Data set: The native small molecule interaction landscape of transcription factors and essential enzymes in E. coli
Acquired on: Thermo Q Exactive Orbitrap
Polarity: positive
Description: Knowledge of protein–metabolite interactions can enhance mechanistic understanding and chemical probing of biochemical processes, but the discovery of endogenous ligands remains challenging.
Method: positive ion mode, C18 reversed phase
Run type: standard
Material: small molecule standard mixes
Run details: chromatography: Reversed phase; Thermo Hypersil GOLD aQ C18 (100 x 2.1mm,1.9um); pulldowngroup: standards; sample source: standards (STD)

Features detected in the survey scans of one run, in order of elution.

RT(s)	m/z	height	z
137	344.228	5.8e4	-
137	282.899	4.6e4	-
138	354.933	7.3e4	-
138	295.116	5.7e4	-
138	264.964	4.9e4	-
139	255.008	1.7e5	-
139	193.084	6.3e4	-
139	393.851	4.7e4	-
139	229.065	3.6e4	-
140	271.027	2.3e5	-
140	240.980	2.0e5	-
140	233.011	1.6e5	-
140	372.187	1.2e5	-
140	391.936	6.8e4	-
140	215.050	5.7e4	-
140	223.944	4.2e4	-
140	174.900	3.9e4	-
140	190.000	3.7e4	-
140	178.971	3.2e4	-
141	411.942	3.1e5	-
141	250.039	2.3e5	-
141	353.986	2.3e5	-
141	381.981	2.1e5	-
141	282.056	1.9e5	-
141	224.087	1.6e5	-
141	194.081	1.4e5	-
141	292.011	1.4e5	-
141	377.959	1.2e5	-
141	282.025	1.2e5	-
141	268.050	1.1e5	-
141	254.061	1.1e5	-
141	238.066	8.7e4	-
141	326.015	8.0e4	-
141	481.906	7.7e4	-
141	368.001	7.1e4	-
141	220.055	6.8e4	-
141	216.063	5.6e4	-
141	303.053	4.3e4	-
141	342.962	3.9e4	-
141	225.928	3.1e4	-
141	284.907	3.1e4	-
141	341.900	2.8e4	-
142	284.886	4.4e4	-
142	249.905	3.3e4	-
142	416.792	2.8e4	-
143	328.901	1.1e5	-
143	165.070	5.0e4	-
143	303.905	4.8e4	-
143	281.887	4.7e4	-
143	217.954	4.2e4	-
143	397.882	3.5e4	-
143	368.860	3.4e4	-
143	505.141	3.1e4	-
144	284.970	1.2e5	-
144	319.006	1.0e5	-
144	287.034	1.0e5	-
144	165.051	8.4e4	-
144	454.858	7.9e4	-
144	239.947	6.6e4	-
144	243.032	5.0e4	-
144	402.905	5.0e4	-
144	294.904	4.9e4	-
144	255.018	4.9e4	-
144	301.038	4.6e4	-
144	293.015	3.6e4	-
144	276.207	3.5e4	-
144	438.793	3.4e4	-
144	296.882	3.2e4	-
144	217.038	3.2e4	-
144	227.939	3.1e4	-
145	269.024	3.1e5	-
145	285.006	2.1e5	-
145	366.884	1.8e5	-
145	358.964	1.6e5	-
145	344.949	1.2e5	-
145	222.991	1.2e5	-
145	236.998	9.0e4	-
145	404.916	7.3e4	-
145	398.910	6.8e4	-
145	298.967	6.4e4	-
145	298.985	5.2e4	-
145	372.944	5.1e4	-
145	361.795	4.1e4	-
145	364.865	4.1e4	-
145	158.954	4.1e4	-
145	196.883	4.0e4	-
146	153.055	6.9e4	-
146	338.868	4.1e4	-
146	332.936	3.7e4	-
147	388.254	8.8e4	-
147	350.947	8.2e4	-
147	341.879	6.5e4	-
147	234.883	4.6e4	-
148	255.044	2.5e5	-
148	236.985	2.4e5	-
148	227.050	2.3e5	-
148	265.000	2.0e5	-
148	366.920	1.9e5	-
148	179.030	1.8e5	-
148	192.102	1.7e5	-
148	248.984	1.3e5	-
148	220.990	1.3e5	-
148	368.959	8.9e4	-
148	432.947	8.8e4	-
148	319.042	8.6e4	-
148	371.228	8.0e4	-
148	255.081	7.7e4	-
148	213.070	7.5e4	-
148	368.985	7.2e4	-
148	340.260	7.2e4	-
148	454.894	6.9e4	-
148	192.995	6.1e4	-
148	372.980	5.6e4	-
148	199.054	4.7e4	-
148	312.860	4.6e4	-
148	302.820	4.4e4	-
148	202.895	4.4e4	-
148	178.873	3.9e4	-
148	188.877	3.8e4	-
148	282.913	3.5e4	-
149	403.011	2.3e5	-
149	448.942	1.1e5	-
149	266.024	1.1e5	-
149	177.865	9.3e4	-
149	191.154	8.2e4	-
149	438.957	7.7e4	-
149	289.020	7.0e4	-
149	373.058	6.1e4	-
149	239.000	5.0e4	-
149	322.952	3.4e4	-
150	251.040	2.7e5	-
150	254.995	2.6e5	-
150	398.930	2.4e5	-
150	189.073	2.3e5	-
150	269.051	2.3e5	-
150	384.952	2.2e5	-
150	150.031	1.9e5	-
150	416.213	1.7e5	-
150	414.941	1.7e5	-
150	303.047	1.6e5	-
150	431.944	1.6e5	-
150	338.925	1.6e5	-
150	323.993	1.6e5	-
150	286.986	1.5e5	-
150	466.952	1.5e5	-
150	222.899	1.3e5	-
150	373.002	1.3e5	-
150	300.029	1.2e5	-
150	272.961	1.2e5	-
150	460.929	1.1e5	-
150	360.980	1.1e5	-
150	470.889	1.1e5	-
150	299.044	1.1e5	-
150	345.033	1.0e5	-
150	250.924	1.0e5	-
150	386.979	9.9e4	-
150	432.981	9.7e4	-
150	281.993	9.0e4	-
150	374.996	8.1e4	-
150	488.900	7.6e4	-
150	256.888	6.2e4	-
150	343.048	5.5e4	-
150	178.034	5.3e4	-
150	236.834	4.6e4	-
150	247.863	4.5e4	-
150	207.876	4.1e4	-
150	161.870	4.0e4	-
150	336.837	3.6e4	-
150	259.887	3.6e4	-
150	436.800	3.6e4	-
150	267.871	3.4e4	-
151	190.873	2.9e5	-
151	316.921	2.2e5	-
151	246.903	1.2e5	-
151	151.035	8.0e4	-
151	272.150	6.3e4	-
151	263.902	5.2e4	-
151	264.939	5.2e4	-
151	288.913	4.2e4	-
151	353.157	4.1e4	-
151	336.875	3.9e4	-
151	380.882	3.9e4	-
151	211.907	3.9e4	-
151	310.861	3.3e4	-
151	268.860	3.1e4	-
152	313.149	6.4e4	-
152	346.913	5.1e4	-
152	334.877	4.7e4	-
152	219.876	4.4e4	-
152	447.093	3.9e4	-
152	294.931	3.7e4	-
153	298.910	2.8e5	-
153	376.888	1.0e5	-
153	240.910	9.2e4	-
153	288.925	8.8e4	-
153	194.904	7.4e4	-
153	224.964	5.2e4	-
153	370.925	4.5e4	-
153	229.013	4.4e4	-
153	196.883	4.3e4	-
153	261.042	3.6e4	-
155	284.884	4.0e4	-
156	317.027	3.4e5	-
156	370.965	3.1e5	-
156	380.920	2.7e5	-
156	452.879	2.7e5	-
156	282.019	2.5e5	-
156	385.060	2.3e5	-
156	348.932	2.0e5	-
156	190.979	1.9e5	-
156	249.007	1.8e5	-
156	442.919	1.8e5	-
156	206.974	1.7e5	-
156	362.909	1.6e5	-
156	203.001	1.6e5	-
156	314.999	1.4e5	-
156	174.984	1.2e5	-
156	440.928	1.2e5	-
156	385.001	1.2e5	-
156	368.966	1.1e5	-
156	285.037	1.1e5	-
156	297.072	1.0e5	-
156	386.976	9.9e4	-
156	291.035	9.9e4	-
156	235.019	9.8e4	-
156	324.959	9.8e4	-
156	338.974	9.7e4	-
156	372.887	9.7e4	-
156	472.900	8.8e4	-
156	480.914	7.8e4	-
156	482.877	7.8e4	-
156	204.958	6.9e4	-
156	481.832	6.4e4	-
156	395.923	6.2e4	-
156	188.985	3.9e4	-
156	505.140	3.6e4	-
157	371.001	2.9e5	-
157	236.985	2.6e5	-
157	460.240	2.4e5	1
157	335.038	2.3e5	-
157	278.995	2.3e5	-
157	514.973	2.3e5	-
157	384.980	1.8e5	-
157	244.974	1.7e5	-
157	268.003	1.7e5	-
157	399.954	1.3e5	-
157	416.952	1.3e5	-
157	331.042	1.3e5	-
157	287.022	1.1e5	-
157	354.991	1.1e5	-
157	310.014	1.1e5	-
157	475.028	1.1e5	-
157	220.990	1.0e5	-
157	404.913	7.2e4	-
157	386.902	6.1e4	-
157	192.995	5.4e4	-
157	385.939	5.1e4	-
157	224.985	3.9e4	-
157	272.866	3.5e4	-
157	277.000	3.5e4	-
158	295.011	3.3e5	-
158	197.039	3.1e5	-
158	281.034	3.1e5	-
158	329.014	3.0e5	-
158	285.055	2.3e5	-
158	274.165	2.0e5	-
158	380.959	2.0e5	-
158	235.028	1.9e5	-
158	225.034	1.9e5	-
158	295.998	1.6e5	-
158	183.023	1.6e5	-
158	394.936	1.4e5	-
158	194.974	1.3e5	-
158	286.977	1.3e5	-
158	303.102	1.3e5	-
158	349.053	1.2e5	-
158	267.054	1.1e5	-
158	271.049	1.1e5	-
158	484.906	8.9e4	-
158	265.056	8.4e4	-
158	211.055	5.9e4	-
158	255.123	5.9e4	-
158	229.107	5.5e4	-
158	400.992	5.1e4	-
159	357.064	8.6e4	-
159	257.139	6.3e4	-
159	279.121	6.2e4	-
159	329.032	5.7e4	-
160	394.809	5.5e4	-
162	316.797	3.7e4	-
162	342.819	3.3e4	-
163	264.913	5.3e4	-
163	366.836	3.5e4	-
163	199.097	3.5e4	-
163	327.906	3.2e4	-
163	300.975	3.0e4	-
164	396.953	3.4e5	-
164	504.266	2.9e5	1
164	283.049	2.9e5	-
164	410.930	2.6e5	-
164	432.947	2.5e5	-
164	327.016	2.3e5	-
164	194.058	2.3e5	-
164	301.087	2.3e5	-
164	400.975	2.1e5	-
164	263.000	1.9e5	-
164	279.018	1.9e5	-
164	347.038	1.9e5	-
164	274.984	1.8e5	-
164	401.012	1.7e5	-
164	312.030	1.7e5	-
164	365.048	1.7e5	-
164	482.890	1.6e5	-
164	266.995	1.6e5	-
164	472.929	1.5e5	-
164	345.010	1.2e5	-
164	378.943	1.2e5	-
164	165.051	1.2e5	-
164	414.991	1.1e5	-
164	246.990	1.0e5	-
164	429.965	1.0e5	-
164	311.044	9.9e4	-
164	205.966	9.8e4	-
164	392.920	9.4e4	-
164	416.987	8.7e4	-
164	446.963	8.6e4	-
164	261.006	8.4e4	-
164	354.969	7.7e4	-
164	398.976	7.5e4	-
164	309.006	7.4e4	-
164	265.038	7.2e4	-
164	306.870	5.2e4	-
164	246.186	4.9e4	-
164	487.239	4.6e4	-
164	178.922	3.9e4	-
164	202.895	3.4e4	-
165	260.918	1.4e5	-
165	209.081	1.3e5	-
165	282.950	1.2e5	-
165	182.978	5.0e4	-
165	416.914	4.2e4	-
165	178.873	4.1e4	-
165	266.975	4.0e4	-
165	265.931	3.9e4	-
165	363.827	3.8e4	-
165	303.053	3.8e4	-
165	225.132	3.7e4	-
165	259.887	3.6e4	-
165	198.953	3.5e4	-
165	246.197	3.1e4	-
166	268.905	2.1e5	-
166	182.065	9.5e4	-
166	276.893	7.6e4	-
167	520.334	1.0e5	-
167	374.823	3.2e4	-
168	218.082	1.6e5	-
168	284.886	4.5e4	-
168	281.954	3.5e4	-
168	302.941	3.4e4	-
168	223.944	3.2e4	-
169	548.292	2.1e5	1
169	190.050	6.8e4	-
169	266.878	4.5e4	-
169	217.066	4.1e4	-
169	335.001	3.2e4	-
169	256.900	2.7e4	-
170	346.952	1.9e5	-
170	453.344	1.6e5	-
170	231.054	1.6e5	-
170	249.092	1.0e5	-
170	235.076	9.5e4	-
170	231.081	8.3e4	-
170	229.017	7.7e4	-
170	328.940	6.9e4	-
170	245.060	6.6e4	-
170	307.030	6.5e4	-
170	245.031	6.4e4	-
170	321.022	5.3e4	-
170	220.906	5.3e4	-
170	350.819	5.2e4	-
170	307.006	4.4e4	-
170	330.980	4.4e4	-
170	360.967	4.4e4	-
170	312.860	4.2e4	-
170	213.044	4.0e4	-
170	295.043	3.8e4	-
170	290.878	3.8e4	-
170	158.954	3.7e4	-
170	219.876	3.7e4	-
170	217.955	3.4e4	-
170	289.038	3.3e4	-
170	415.103	3.0e4	-
170	316.856	2.9e4	-
170	448.170	2.4e4	-
170	175.989	2.3e4	-
171	274.852	8.6e4	-
171	275.022	8.5e4	-
171	378.814	3.8e4	-
171	496.713	3.2e4	-
171	458.814	2.9e4	-
